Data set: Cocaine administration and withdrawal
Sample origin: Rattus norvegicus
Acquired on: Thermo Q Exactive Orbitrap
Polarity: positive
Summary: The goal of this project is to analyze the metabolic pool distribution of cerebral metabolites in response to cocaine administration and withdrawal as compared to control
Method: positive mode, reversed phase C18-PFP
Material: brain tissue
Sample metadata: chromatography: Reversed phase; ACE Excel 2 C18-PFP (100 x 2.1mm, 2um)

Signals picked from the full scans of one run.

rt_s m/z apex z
68 137.1 1.6e6 1
68 247.2 3.6e5 1
68 123.1 2.8e5 -
68 230.2 2.6e5 1
69 114.2 7.0e5 1
69 166.0 6.9e5 1
74 666.6 1.4e5 -
74 316.2 3.8e5 1
74 658.0 2.4e5 1
74 318.0 1.3e5 -
75 738.9 3.0e5 1
75 747.5 1.7e5 1
75 346.2 1.6e5 1
75 820.0 3.8e5 -
75 820.7 2.1e5 -
75 828.4 2.0e5 1
75 896.1 1.3e5 -
76 153.1 1.3e6 1
76 901.1 3.1e5 1
76 202.2 2.7e5 1
76 909.7 1.4e5 1
76 304.9 1.3e5 1
76 904.5 1.2e5 1
76 977.3 1.2e5 1
76 124.2 5.6e5 -
76 259.0 3.9e5 1
76 312.1 2.5e5 1
77 107.2 3.2e5 -
77 139.0 2.8e5 1
77 221.1 2.4e5 1
77 391.1 1.8e5 1
77 982.1 1.8e5 1
77 330.8 1.5e5 -
77 225.1 3.0e6 1
77 241.2 3.5e5 -
77 353.7 2.0e5 1
77 223.1 1.7e5 -
78 130.1 9.0e5 -
78 147.0 2.5e5 -
78 348.1 2.3e5 1
78 162.0 2.3e5 -
78 288.8 2.0e5 1
79 233.2 3.1e5 1
79 673.5 4.3e5 -
79 374.2 1.9e5 -
80 186.1 5.7e6 1
80 429.8 9.9e5 1
80 488.7 5.9e5 1
80 375.1 1.6e5 -
80 182.2 4.7e5 1
80 185.3 2.2e5 -
80 190.1 1.3e5 -
81 245.1 1.3e6 1
81 118.2 5.3e5 -
81 326.1 1.8e5 1
82 196.1 6.5e5 1
82 174.2 1.4e5 -
82 255.6 1.3e5 -
82 119.1 3.7e5 1
83 238.1 8.5e5 1
83 181.1 2.5e5 -
83 364.8 1.5e5 1
84 386.0 2.5e5 1
84 164.1 2.3e5 1
84 260.2 1.3e5 -
85 145.2 1.4e5 -
85 135.1 1.9e5 -
85 152.1 1.7e5 -
86 468.4 1.7e5 -
86 312.5 1.5e5 -
86 191.9 1.7e5 -
87 132.1 4.2e7 1
87 262.8 2.1e6 1
87 262.1 4.6e5 -
87 538.0 4.0e5 1
87 86.3 2.2e5 1
87 252.1 4.1e5 1
88 276.1 1.8e5 1
89 284.0 1.1e6 1
89 551.8 5.7e5 1
89 551.1 1.2e5 -
89 268.9 1.6e6 1
89 536.8 1.5e6 1
89 402.8 1.2e6 1
89 135.1 1.7e7 1
89 399.7 1.6e6 1
89 399.0 3.6e5 -
90 265.8 1.3e6 1
90 86.2 2.0e5 -
90 132.2 4.3e7 1
90 262.8 1.9e6 1
90 265.1 3.2e5 -
90 262.0 1.9e5 -
90 191.9 1.5e5 -
92 255.5 1.6e5 -
93 159.2 3.6e5 1
94 126.1 2.5e5 1
95 294.1 3.6e6 1
95 212.1 1.7e5 1
95 180.2 7.1e5 1
96 288.2 2.0e5 1
97 371.1 8.2e5 1
97 285.0 2.1e5 1
99 183.1 2.1e5 1
100 198.1 3.1e5 1
100 285.0 1.7e5 1
100 179.2 1.3e5 -
103 209.1 9.9e6 1
103 298.0 2.8e5 1
103 416.8 2.7e5 1
103 243.3 1.7e5 1
105 282.9 1.5e5 1
107 290.1 1.2e5 1
108 96.0 1.6e5 -
109 414.0 1.3e5 1
110 174.2 2.2e7 1
110 347.0 5.9e5 1
110 360.1 2.7e5 1
110 346.1 1.3e5 -
111 338.9 3.7e5 1
111 247.2 2.8e5 -
111 151.2 1.6e5 -
111 330.9 2.0e6 1
111 120.2 2.2e5 1
112 166.1 4.2e7 1
112 330.3 3.6e5 -
112 362.6 3.0e5 1
112 225.1 1.2e5 -
113 198.1 4.1e6 1
114 328.1 1.8e6 1
115 360.2 2.8e5 1
115 455.5 1.4e5 1
116 551.0 1.4e5 1
117 520.0 4.8e5 1
117 196.1 3.2e5 1
117 269.1 1.9e5 1
118 133.1 1.2e5 -
120 460.9 1.6e5 1
120 594.0 1.5e5 1
120 220.1 3.8e6 1
120 438.7 2.8e5 1
121 384.1 5.9e5 1
122 473.3 1.6e5 1
122 358.0 2.0e6 1
122 374.9 1.2e6 1
122 714.9 7.7e5 1
122 374.3 3.6e5 -
122 357.4 2.2e5 -
122 316.3 1.4e5 1
123 386.2 1.3e5 -
123 342.1 1.2e5 1
123 189.2 1.8e5 1
123 420.0 1.3e5 -
124 418.1 2.6e5 1
125 438.9 2.4e5 -
126 469.4 6.7e5 -
126 375.7 1.6e5 -
127 625.5 4.6e5 1
127 403.1 1.3e5 1
127 357.9 3.4e5 1
127 96.1 3.0e5 -
127 162.1 2.4e5 -
128 316.2 4.5e5 1
130 367.1 6.0e5 1
131 210.1 1.4e7 1
131 419.0 4.9e5 1
131 405.0 1.6e5 1
131 418.1 1.2e5 -
131 413.9 6.6e5 1
131 196.1 5.8e5 1
131 399.9 3.6e5 1
132 205.1 3.2e7 1
132 408.9 1.6e6 1
132 188.2 2.6e5 1
133 471.9 2.3e5 1
133 288.2 2.0e5 1
133 256.0 3.0e5 1
135 431.2 1.4e5 -
135 465.0 3.1e5 -
136 96.1 1.4e5 -
136 316.2 1.6e5 1
137 459.6 3.5e5 -
137 367.9 1.4e5 1
137 612.1 1.3e5 -
138 612.6 2.1e5 -
140 130.2 3.4e6 1
141 96.0 2.1e5 -
142 146.1 3.4e5 1
145 626.0 1.5e5 1
146 813.1 1.6e5 -
146 114.2 3.8e5 1
146 300.1 3.3e5 1
147 261.2 1.9e5 -
147 237.1 1.4e5 1
147 596.2 3.8e5 1
147 477.2 1.2e5 1
148 440.2 1.4e5 -
148 571.3 1.2e5 -
150 227.2 3.5e5 -
150 469.5 1.7e5 -
150 703.6 1.3e5 1
150 197.0 6.7e5 -
150 198.1 2.3e5 -
152 416.1 1.2e6 1
152 187.0 6.2e5 1
152 360.0 2.3e5 1
152 536.3 1.9e5 1
152 365.1 1.3e5 -
152 169.2 7.2e6 -
152 186.1 2.2e6 -
152 170.2 1.8e6 1
152 337.9 3.9e5 1
152 359.0 3.8e5 -
152 358.0 1.7e5 -
152 191.2 1.7e5 -
152 364.2 1.5e5 -
152 552.7 1.4e5 1
152 447.2 1.4e5 -
152 168.2 1.4e6 -
152 336.8 7.7e5 -
152 597.9 1.5e5 1
153 352.8 7.4e5 1
153 261.2 3.9e5 1
153 573.9 1.9e5 1
153 444.6 2.1e5 -
154 185.1 5.8e6 -
154 368.8 2.1e6 1
154 202.0 9.4e5 1
154 368.1 4.3e5 -
154 385.7 2.2e5 1
154 390.9 1.8e5 1
154 184.3 3.6e5 -
154 605.9 1.4e5 -
154 207.1 1.4e5 1
154 201.3 2.4e5 -
154 592.2 2.3e5 1
155 531.6 2.6e5 -
155 399.1 1.6e5 -
155 524.0 1.3e5 -
156 194.2 1.2e5 -
156 453.8 1.5e5 -
156 755.3 1.3e5 1
157 415.7 7.3e5 1
157 357.0 5.3e5 1
157 567.0 3.5e5 -
157 401.8 7.7e5 1
157 401.1 2.0e5 -
157 400.0 1.3e5 -
158 235.2 5.2e5 1
158 344.2 3.9e5 1
158 569.0 2.2e5 1
159 190.1 4.3e5 -
159 627.9 1.8e5 -
159 195.9 1.4e5 -
160 563.9 1.4e5 -
161 302.2 2.1e5 1
161 449.8 2.0e5 -
161 347.9 1.3e5 -
162 200.1 4.7e7 1
162 362.0 2.2e6 1
162 398.7 1.1e6 1
162 364.0 8.3e5 1
162 400.8 7.8e5 1
162 398.0 2.6e5 -
162 350.9 1.2e5 1
163 96.2 2.5e5 -
163 559.6 2.2e5 -
163 656.0 2.0e5 -
163 874.4 1.4e5 -
163 699.0 2.7e5 1
164 656.6 3.3e6 -
164 874.8 7.0e5 -
164 438.0 1.3e5 -
164 525.5 1.4e6 -
164 502.9 1.8e5 1
164 669.8 1.4e5 -
164 670.3 1.4e5 -
165 373.1 1.6e5 1
165 495.7 2.1e5 -
165 245.1 1.9e5 1
165 238.1 1.2e5 1
166 539.1 4.0e5 1
167 166.1 2.5e5 -
167 740.0 6.9e5 -
167 592.2 4.7e5 -
167 149.1 1.3e5 -
168 652.3 1.7e5 -
168 388.2 4.3e5 1
168 492.1 3.3e5 -
168 655.3 2.7e5 -
168 970.3 9.0e5 -
168 648.1 1.2e5 -
169 808.6 3.7e5 -
169 969.7 2.1e5 -
169 698.4 1.2e5 -
169 510.0 7.2e5 1
169 679.5 3.4e5 1
169 682.3 1.3e5 -
170 752.7 2.3e5 1
170 377.2 4.5e6 1
171 651.6 1.2e5 -
172 236.1 1.4e5 1
172 674.7 3.2e5 1
172 546.8 1.2e5 1
172 506.5 9.8e5 -
172 592.4 5.8e5 1
172 675.2 2.4e5 1
172 789.7 2.2e5 -
172 667.2 1.9e5 -
172 570.7 1.4e5 -
172 669.6 1.3e5 1
173 634.8 2.9e5 -
173 793.0 3.4e5 1
173 972.8 3.1e5 -
173 811.0 2.2e5 -
173 624.3 2.0e5 1
173 373.1 1.7e5 1
174 973.0 5.4e5 -
174 817.8 1.9e5 -
174 244.1 8.5e6 1
174 246.1 7.8e6 1
174 488.7 1.6e5 -
174 818.5 1.8e6 -
174 655.0 9.5e5 1
174 546.0 3.4e5 -
174 440.9 1.4e5 -
174 488.1 1.2e5 -
175 865.9 1.8e5 1
175 878.4 1.3e5 -
175 439.9 1.3e5 -
175 973.4 2.9e5 -
175 877.0 2.4e5 -
175 197.1 2.3e5 -
175 567.1 1.6e5 -
175 642.5 1.3e5 -
176 196.0 3.0e5 -
176 641.9 2.4e5 -
176 585.5 3.2e5 -
176 702.3 1.7e6 -
176 877.6 1.3e6 -
176 432.3 4.8e5 1
177 479.9 3.8e5 -
177 599.0 3.0e5 -
177 599.6 2.4e6 -
177 724.0 1.3e5 1
178 638.6 3.5e5 1
178 851.0 1.4e5 -
178 511.0 1.4e5 -
178 95.7 2.7e5 -
178 909.7 2.0e5 1
179 682.8 6.1e5 -
179 546.5 2.3e5 1
180 794.3 1.3e6 -
180 477.1 4.1e5 1
180 595.3 3.5e5 -
180 214.1 2.7e5 1
180 609.2 1.4e5 -
180 596.1 2.6e6 -
180 590.2 2.4e5 -
180 786.4 2.3e5 1
180 793.5 1.8e5 -
181 743.7 2.2e5 -
181 905.8 1.4e5 -
181 679.4 7.1e5 -
181 558.2 2.8e5 -
181 543.7 2.6e5 1
181 744.1 2.2e5 -
182 905.2 2.4e5 -
182 754.2 1.8e5 -
182 767.2 1.6e5 -
182 678.9 3.1e5 -
182 767.6 5.3e5 1
182 639.8 3.2e5 1
183 771.0 1.3e6 -
183 959.1 2.7e5 1
183 617.2 2.2e5 1
183 641.6 1.3e5 -
183 616.8 2.0e5 -
184 591.7 2.3e5 1
184 736.2 4.6e5 -
184 476.3 4.1e5 1
184 589.1 2.6e5 -
184 770.5 1.8e5 -
184 813.0 1.3e5 -
185 609.4 6.0e5 -
185 761.5 1.3e6 1
185 813.5 5.7e5 -
185 651.0 1.5e5 -
186 160.2 3.4e5 1
186 376.1 2.0e5 1
186 586.1 1.6e5 -
186 976.2 1.4e5 1
186 139.2 5.7e5 1
186 733.0 2.9e5 1
186 586.4 1.9e5 -
186 652.0 1.6e5 -
186 234.1 3.3e6 1
186 822.8 4.4e5 -
186 732.5 3.6e5 -
186 785.7 2.0e5 -
